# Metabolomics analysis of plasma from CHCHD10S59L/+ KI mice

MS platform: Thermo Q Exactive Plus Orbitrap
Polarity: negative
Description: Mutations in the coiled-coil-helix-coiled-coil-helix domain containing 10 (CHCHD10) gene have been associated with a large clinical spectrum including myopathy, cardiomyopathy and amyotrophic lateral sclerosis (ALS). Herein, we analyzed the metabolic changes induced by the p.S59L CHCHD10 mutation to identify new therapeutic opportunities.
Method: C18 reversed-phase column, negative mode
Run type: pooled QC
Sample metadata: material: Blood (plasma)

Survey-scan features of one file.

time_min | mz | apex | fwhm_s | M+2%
0.79 | 235.031 | 1.7e5 | 2 | -
0.79 | 820.847 | 1.7e5 | 2 | -
0.80 | 563.880 | 6.4e5 | 2 | -
0.80 | 59.012 | 4.7e5 | 1 | -
0.80 | 292.059 | 4.5e5 | 3 | -
0.80 | 531.933 | 2.8e5 | 2 | -
0.80 | 457.989 | 2.0e5 | 2 | -
0.80 | 609.938 | 1.9e5 | 2 | -
0.80 | 387.964 | 1.8e5 | 2 | -
0.80 | 599.920 | 1.7e5 | 2 | -
0.80 | 464.934 | 1.6e5 | 1 | -
0.80 | 751.870 | 1.6e5 | 2 | -
0.80 | 427.905 | 6.6e5 | 3 | -
0.80 | 322.014 | 5.8e5 | 2 | -
0.80 | 275.956 | 3.9e5 | 3 | -
0.80 | 473.962 | 3.1e5 | 2 | -
0.80 | 541.950 | 2.2e5 | 2 | -
0.80 | 489.937 | 2.1e5 | 2 | -
0.80 | 421.950 | 2.1e5 | 2 | -
0.80 | 428.034 | 2.0e5 | 2 | -
0.80 | 313.114 | 2.0e5 | 3 | -
0.81 | 207.968 | 7.7e5 | 4 | -
0.81 | 236.015 | 7.1e5 | 3 | -
0.81 | 168.027 | 5.4e5 | 3 | -
0.81 | 337.988 | 4.4e5 | 2 | -
0.81 | 202.012 | 3.2e5 | 3 | -
0.81 | 214.033 | 2.6e5 | 4 | -
0.81 | 378.051 | 2.0e5 | 2 | -
0.81 | 286.103 | 1.8e5 | 3 | -
0.81 | 371.991 | 1.8e5 | 2 | -
0.81 | 462.013 | 1.7e5 | 2 | -
0.81 | 361.037 | 1.6e5 | 2 | -
0.81 | 242.075 | 1.1e6 | 2 | -
0.81 | 304.003 | 2.4e5 | 3 | -
0.81 | 394.025 | 2.3e5 | 2 | -
0.81 | 187.041 | 1.9e5 | 3 | -
0.81 | 377.011 | 1.8e5 | 2 | -
0.81 | 157.011 | 1.6e5 | 9 | -
0.81 | 99.924 | 1.6e5 | 2 | -
0.81 | 406.979 | 1.6e5 | 1 | -
